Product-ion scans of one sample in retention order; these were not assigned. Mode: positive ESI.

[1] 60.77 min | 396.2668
177.0655: 3
272.2009: 17
297.1950: 2
304.2279: 8
347.2122: 9
364.2382: 70
379.2397: 7
382.2491: 20
396.2648: 100

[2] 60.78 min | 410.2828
161.0717: 1
177.0667: 5
218.1911: 2
234.2216: 1
238.0964: 2
302.2118: 5
378.2537: 25
392.2721: 14
395.2561: 1
410.2811: 100

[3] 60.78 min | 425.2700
177.0662: 6
189.0665: 6
191.0815: 13
192.0854: 12
380.2403: 16
392.2296: 5
393.2368: 43
407.2526: 100
408.2376: 13
425.2636: 95

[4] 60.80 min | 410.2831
84.8872: 1
177.0659: 2
218.1909: 2
232.2068: 2
268.8617: 1
302.2122: 4
378.2541: 29
392.2716: 13
410.2811: 100

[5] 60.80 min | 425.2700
177.0660: 7
190.0713: 3
191.0812: 6
192.0838: 6
376.2061: 3
380.2400: 20
393.2371: 40
407.2527: 90
408.2364: 14
425.2636: 100

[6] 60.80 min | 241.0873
105.0341: 76
163.0390: 100
197.0972: 5
241.0857: 32

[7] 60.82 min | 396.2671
177.0670: 3
272.2017: 17
304.2266: 7
347.2129: 8
364.2382: 74
379.2390: 8
382.2471: 15
396.2648: 100

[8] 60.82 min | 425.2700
177.0659: 12
189.0659: 5
191.0822: 10
192.0854: 5
380.2400: 17
392.2298: 4
393.2354: 38
407.2534: 85
408.2380: 12
425.2639: 100

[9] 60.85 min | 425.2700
177.0662: 11
189.0656: 7
190.0695: 5
191.0814: 16
192.0852: 4
380.2393: 23
393.2363: 44
407.2521: 97
408.2378: 15
425.2636: 100

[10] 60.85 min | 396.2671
177.0659: 3
272.2010: 17
304.2273: 6
347.2124: 6
364.2379: 66
364.2831: 2
379.2376: 11
382.2495: 20
396.2651: 100

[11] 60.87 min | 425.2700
177.0664: 11
189.0665: 7
190.0708: 5
191.0816: 6
192.0858: 6
348.2177: 4
380.2411: 14
393.2357: 51
407.2523: 100
408.2368: 17

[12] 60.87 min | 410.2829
161.0708: 1
177.0663: 3
218.1915: 5
234.2206: 1
238.0962: 2
302.2116: 5
378.2541: 32
392.2715: 12
395.2549: 1
410.2811: 100

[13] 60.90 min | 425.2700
177.0663: 6
189.0662: 5
191.0820: 13
192.0850: 10
285.1679: 3
380.2422: 20
393.2360: 43
407.2521: 78
408.2351: 6
425.2638: 100

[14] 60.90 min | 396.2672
177.0668: 4
272.2011: 23
304.2273: 6
347.2122: 8
364.2380: 71
379.2370: 8
382.2483: 18
396.2646: 100

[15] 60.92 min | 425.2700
177.0665: 14
178.0702: 6
189.0659: 13
191.0820: 14
285.1683: 13
380.2415: 22
392.2314: 5
393.2359: 48
407.2526: 100
408.2359: 18

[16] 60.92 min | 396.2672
147.0553: 2
230.1902: 2
272.2008: 20
304.2276: 8
347.2123: 6
364.2380: 75
379.2355: 8
382.2483: 21
396.2643: 100

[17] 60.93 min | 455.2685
54.9088: 1
204.0768: 3
205.0846: 20
206.0924: 10
355.1764: 2
423.2853: 2
427.2695: 2
455.2654: 100

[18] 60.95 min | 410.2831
177.0664: 7
218.1914: 5
232.2065: 3
238.0970: 1
302.2126: 7
351.2879: 2
378.2538: 34
392.2315: 1
392.2718: 12
410.2809: 100

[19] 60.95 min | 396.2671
177.0660: 3
272.2011: 18
297.1984: 2
304.2278: 4
347.2118: 7
364.2384: 69
379.2363: 4
382.2494: 20
396.2645: 100

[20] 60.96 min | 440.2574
334.1554: 7
335.1628: 7
348.1724: 4
362.2234: 26
376.2384: 5
390.2175: 100
395.2353: 4
407.2622: 7
408.2279: 95
422.2474: 13

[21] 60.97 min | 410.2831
161.0714: 2
177.0661: 6
218.1911: 6
232.2062: 2
302.2121: 6
308.8047: 1
378.2539: 31
392.2274: 2
392.2707: 14
410.2809: 100

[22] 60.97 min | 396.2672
272.2009: 21
297.1970: 2
304.2281: 8
347.2111: 8
364.2381: 78
379.2368: 8
382.2478: 20
396.2643: 100

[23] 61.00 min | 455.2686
204.0766: 1
205.0849: 21
206.0923: 10
257.3060: 1
355.1743: 1
427.2720: 5
455.2655: 100

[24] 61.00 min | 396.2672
177.0653: 3
183.9429: 2
272.2000: 18
297.1970: 3
304.2276: 6
347.2113: 7
364.2379: 71
379.2390: 7
382.2477: 17
396.2646: 100

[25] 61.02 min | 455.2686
54.9779: 1
135.1141: 1
204.0763: 2
205.0847: 27
206.0924: 11
223.2622: 1
329.0578: 2
423.2821: 2
427.2716: 5
455.2655: 100

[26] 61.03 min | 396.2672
177.0660: 3
272.2014: 16
304.2283: 7
329.0063: 3
347.2127: 11
364.2379: 73
364.2832: 3
379.2362: 8
382.2475: 17
396.2643: 100

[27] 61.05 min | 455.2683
73.0234: 1
140.1433: 1
199.8352: 1
204.0760: 3
205.0847: 25
206.0926: 14
214.8288: 1
423.2859: 2
427.2697: 5
455.2656: 100

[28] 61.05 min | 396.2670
272.2003: 20
297.1967: 3
304.2278: 7
347.2130: 3
364.2379: 69
379.2387: 3
382.2493: 14
396.2645: 100

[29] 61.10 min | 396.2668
177.0659: 3
272.2004: 18
297.1980: 3
304.2277: 8
329.0058: 4
347.2133: 8
364.2377: 77
379.2375: 7
382.2489: 20
396.2644: 100

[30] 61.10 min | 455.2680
74.9952: 1
175.1627: 2
204.0767: 2
205.0845: 21
206.0924: 10
223.8824: 2
320.9676: 2
405.2397: 2
427.2703: 3
455.2656: 100

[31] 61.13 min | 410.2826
177.0665: 6
218.1903: 7
232.2064: 2
234.2216: 5
238.1002: 2
281.1772: 1
302.2120: 7
378.2533: 32
392.2721: 13
410.2803: 100

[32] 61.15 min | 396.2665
177.0670: 6
272.2008: 15
304.2266: 3
310.9961: 2
329.0068: 10
347.2118: 6
364.2380: 58
379.2378: 6
382.2470: 16
396.2643: 100

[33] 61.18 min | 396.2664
177.0661: 3
272.2010: 17
304.2268: 8
310.9948: 4
347.2122: 7
364.2381: 67
364.2837: 3
379.2390: 7
382.2490: 16
396.2640: 100

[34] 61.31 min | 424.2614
177.0661: 10
189.0660: 11
191.0814: 20
316.1917: 7
379.2376: 18
391.2250: 6
392.2333: 53
406.2490: 100
407.2318: 14
424.2592: 99

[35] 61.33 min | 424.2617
177.0660: 9
189.0659: 13
191.0813: 18
316.1910: 5
379.2380: 16
391.2257: 5
392.2331: 54
406.2491: 100
407.2327: 14
424.2592: 84

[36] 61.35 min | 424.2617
177.0660: 10
189.0664: 12
191.0815: 16
316.1908: 6
379.2377: 15
391.2245: 6
392.2332: 59
406.2492: 100
407.2317: 11
424.2594: 96

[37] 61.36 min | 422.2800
175.0866: 4
390.2550: 4
392.2321: 10
407.2570: 87
422.2809: 100

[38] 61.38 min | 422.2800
390.2559: 4
392.2332: 11
407.2571: 81
422.2807: 100

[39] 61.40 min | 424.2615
177.0665: 8
189.0662: 13
191.0813: 13
316.1901: 6
379.2383: 15
391.2234: 6
392.2331: 53
406.2492: 100
407.2308: 10
424.2590: 79

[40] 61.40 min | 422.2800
390.2549: 4
392.2325: 11
407.2566: 91
422.2811: 100

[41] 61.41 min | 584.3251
128.0349: 3
253.2665: 2
312.1029: 2
457.2962: 61
483.2759: 23
550.8352: 2
552.2980: 3
566.3118: 8
567.2960: 22
584.3237: 100

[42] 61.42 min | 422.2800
390.2543: 3
392.2339: 12
407.2571: 82
422.2809: 100

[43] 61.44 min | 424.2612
177.0663: 7
189.0666: 7
191.0815: 13
316.1888: 7
379.2376: 13
392.2330: 58
406.2493: 100
407.2317: 10
409.2609: 6
424.2586: 79

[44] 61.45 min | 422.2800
390.2545: 3
392.2342: 13
407.2568: 88
422.2808: 100

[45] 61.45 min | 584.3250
457.2968: 67
457.3587: 3
483.2775: 17
532.0723: 2
566.3140: 8
567.2949: 22
584.3235: 100

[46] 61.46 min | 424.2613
177.0665: 9
189.0662: 10
191.0814: 13
316.1905: 9
379.2375: 11
391.2266: 7
392.2327: 68
406.2491: 100
407.2304: 8
424.2583: 84

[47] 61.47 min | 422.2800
390.2558: 4
392.2326: 11
407.2567: 85
422.2809: 100

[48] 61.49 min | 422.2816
390.2547: 4
392.2329: 11
407.2569: 87
422.2807: 100

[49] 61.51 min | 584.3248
128.0346: 2
457.2968: 64
483.2761: 19
566.3112: 11
567.2952: 22
584.3228: 100

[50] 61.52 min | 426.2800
92.0503: 21
161.0705: 17
175.0864: 32
177.0660: 31
208.2056: 19
219.0764: 100
234.1853: 17
303.2074: 21
408.2674: 43
426.2770: 43

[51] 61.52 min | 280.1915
85.0654: 3
192.9112: 4
210.1856: 12
210.9226: 10
238.1802: 100
252.1958: 10
280.1906: 57

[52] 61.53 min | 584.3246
128.0349: 8
457.2965: 64
483.2764: 20
566.3126: 12
567.2940: 20
584.3232: 100

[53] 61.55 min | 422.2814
390.2551: 3
392.2330: 11
407.2569: 87
422.2808: 100

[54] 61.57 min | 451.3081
105.0455: 3
188.0821: 3
189.0647: 3
232.1082: 28
245.2000: 16
289.2273: 66
451.3076: 100

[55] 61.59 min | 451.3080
105.0455: 3
188.0828: 3
232.1080: 30
245.2013: 14
289.2274: 62
289.2573: 3
451.3076: 100

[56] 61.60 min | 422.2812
390.2527: 3
392.2329: 11
407.2569: 84
422.2809: 100

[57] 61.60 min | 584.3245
128.0350: 2
457.2968: 65
483.2769: 16
566.3124: 16
567.2940: 26
584.3234: 100

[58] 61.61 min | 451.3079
105.0454: 2
232.1082: 30
245.2005: 12
289.2274: 72
451.3074: 100

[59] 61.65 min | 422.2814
390.2550: 4
392.2319: 11
407.2570: 90
422.2808: 100

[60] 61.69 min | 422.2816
390.2535: 3
392.2337: 11
407.2567: 84
422.2807: 100

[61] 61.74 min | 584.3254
128.0346: 5
457.2965: 69
483.2745: 13
534.2829: 3
566.3123: 23
567.2948: 22
584.3232: 100

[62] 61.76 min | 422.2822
390.2551: 4
392.2334: 12
407.2568: 88
422.2807: 100

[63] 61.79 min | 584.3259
128.0347: 3
457.2971: 66
483.2744: 14
566.3113: 28
567.2957: 17
584.3226: 100

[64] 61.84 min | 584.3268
128.0345: 4
178.0897: 2
294.8528: 2
457.2964: 59
483.2760: 14
566.3124: 22
567.2972: 23
584.3227: 100

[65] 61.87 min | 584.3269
412.2948: 2
442.2769: 2
457.2962: 65
483.2740: 10
566.3138: 23
567.2960: 20
584.3227: 100

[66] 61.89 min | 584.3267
128.0343: 3
339.1571: 2
359.8206: 2
451.7357: 2
457.2964: 67
483.2750: 9
566.3132: 22
567.2939: 20
584.3229: 100

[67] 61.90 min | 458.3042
162.8433: 2
204.1132: 43
206.0921: 17
231.1017: 2
232.1082: 3
233.1169: 10
257.1164: 4
260.1027: 25
440.2929: 8
458.3021: 100

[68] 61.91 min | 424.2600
189.0653: 3
248.2009: 5
316.1914: 10
378.2531: 5
391.2253: 10
392.2329: 68
406.2491: 100
409.2615: 6
424.2587: 69

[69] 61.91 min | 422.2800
175.0873: 3
282.1239: 3
390.2532: 3
392.2330: 12
407.2568: 85
422.2806: 100

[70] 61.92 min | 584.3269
128.0348: 2
257.8168: 2
457.2964: 69
478.5750: 2
483.2758: 9
547.6571: 2
566.3127: 24
567.2948: 19
584.3221: 100

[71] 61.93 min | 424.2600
177.0660: 4
191.0817: 5
248.2009: 4
316.1906: 12
378.2563: 6
391.2253: 9
392.2328: 80
406.2488: 100
409.2617: 5
424.2583: 72

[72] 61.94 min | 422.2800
282.1249: 3
390.2552: 3
392.2326: 10
407.2566: 89
422.2808: 100

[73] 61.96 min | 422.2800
392.2331: 12
407.2569: 88
422.2807: 100

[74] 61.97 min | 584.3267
88.0919: 2
128.0346: 4
250.0599: 3
383.0565: 3
457.2962: 70
483.2770: 11
492.7429: 3
566.3114: 25
567.2961: 21
584.3223: 100

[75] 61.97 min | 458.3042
163.1479: 2
204.1134: 40
206.0924: 14
232.1093: 6
233.1165: 8
257.1164: 2
260.1033: 23
285.1027: 2
440.2948: 12
458.3023: 100

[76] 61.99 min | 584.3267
388.7587: 3
457.2966: 70
483.2757: 5
566.3140: 29
567.2944: 23
584.3228: 100

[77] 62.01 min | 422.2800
390.2537: 3
392.2317: 13
407.2567: 86
422.2807: 100

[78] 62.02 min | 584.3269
63.0741: 3
83.9895: 2
155.0461: 3
457.2965: 53
470.8271: 3
483.2768: 12
566.3155: 27
567.2949: 19
584.3238: 100

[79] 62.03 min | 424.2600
248.2006: 4
316.1898: 11
374.2217: 3
375.2051: 3
376.2132: 4
378.2531: 5
391.2243: 11
392.2328: 67
406.2492: 100
424.2587: 70

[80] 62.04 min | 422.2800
175.0872: 3
390.2544: 3
392.2328: 12
407.2568: 82
422.2808: 100

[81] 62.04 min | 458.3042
204.1132: 43
206.0922: 15
232.1081: 10
233.1160: 8
242.0913: 3
257.1168: 2
260.1027: 25
282.8976: 2
440.2947: 11
458.3022: 100

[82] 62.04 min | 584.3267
55.9358: 3
125.0234: 3
295.0599: 4
457.2961: 60
483.2751: 6
552.2889: 4
566.3145: 34
567.2962: 22
584.3230: 100

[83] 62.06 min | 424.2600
248.2008: 4
316.1902: 11
378.2530: 4
391.2250: 10
392.2329: 71
406.2490: 100
424.2588: 70

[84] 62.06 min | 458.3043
171.0550: 2
204.1134: 46
206.0925: 15
232.1088: 8
233.1165: 8
242.0916: 2
257.1165: 2
260.1028: 23
440.2935: 15
458.3020: 100

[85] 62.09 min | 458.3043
171.0556: 2
204.1134: 40
206.0929: 14
232.1083: 6
233.1166: 7
242.0931: 2
257.1156: 4
260.1035: 18
440.2929: 11
458.3023: 100

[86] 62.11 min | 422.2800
392.2328: 12
407.2569: 86
422.2812: 100

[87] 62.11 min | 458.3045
175.0865: 2
186.1030: 1
204.1132: 40
206.0930: 13
232.1082: 6
233.1171: 7
257.1155: 2
260.1030: 22
440.2939: 10
458.3021: 100

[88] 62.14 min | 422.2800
390.2552: 3
392.2313: 11
407.2566: 86
422.2809: 100

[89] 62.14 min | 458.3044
175.0868: 4
204.1133: 47
206.0926: 18
232.1089: 6
233.1153: 8
242.0930: 2
260.1030: 27
410.2824: 2
440.2929: 13
458.3022: 100

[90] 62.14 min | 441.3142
172.1118: 5
200.1069: 57
224.2009: 100
353.2594: 16
423.3009: 21

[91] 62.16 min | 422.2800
390.2575: 3
392.2332: 10
407.2567: 87
422.2808: 100

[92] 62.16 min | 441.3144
172.1124: 4
200.1071: 45
224.2010: 100
353.2584: 18
405.2906: 4
423.3011: 21

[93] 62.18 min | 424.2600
177.0657: 3
248.2011: 3
316.1909: 12
376.2125: 3
378.2527: 5
391.2254: 9
392.2329: 73
406.2490: 100
424.2591: 65

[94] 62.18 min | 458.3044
175.0872: 3
204.1133: 38
206.0923: 14
232.1079: 6
233.1159: 8
242.0925: 2
257.1163: 4
260.1030: 25
440.2919: 13
458.3018: 100

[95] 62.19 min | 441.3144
172.1120: 4
198.0918: 3
200.1069: 52
224.2009: 100
353.2588: 17
405.2904: 4
423.3005: 21

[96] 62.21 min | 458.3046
175.0867: 2
204.1132: 41
206.0927: 13
232.1078: 4
233.1170: 6
242.0910: 1
257.1156: 4
260.1029: 23
440.2934: 10
458.3018: 100

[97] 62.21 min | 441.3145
172.1125: 4
200.1070: 51
224.2009: 100
242.1181: 3
353.2594: 14
405.2893: 4
423.3012: 21

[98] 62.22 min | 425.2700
175.0863: 3
317.1944: 5
379.2590: 4
392.2325: 15
393.2365: 66
407.2522: 100

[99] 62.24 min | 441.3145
172.1122: 3
198.0922: 4
200.1070: 53
224.2009: 100
353.2580: 17
405.2895: 4
423.2999: 22

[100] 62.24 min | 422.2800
392.2324: 12
407.2569: 84
422.2810: 100

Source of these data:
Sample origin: Streptomyces coelicolor
Instrument: Diones UltiMate 3000
Study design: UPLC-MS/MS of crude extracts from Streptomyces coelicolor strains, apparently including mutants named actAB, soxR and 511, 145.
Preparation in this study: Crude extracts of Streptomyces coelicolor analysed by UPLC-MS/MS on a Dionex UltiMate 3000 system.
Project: Streptomyces data August 2019
MassIVE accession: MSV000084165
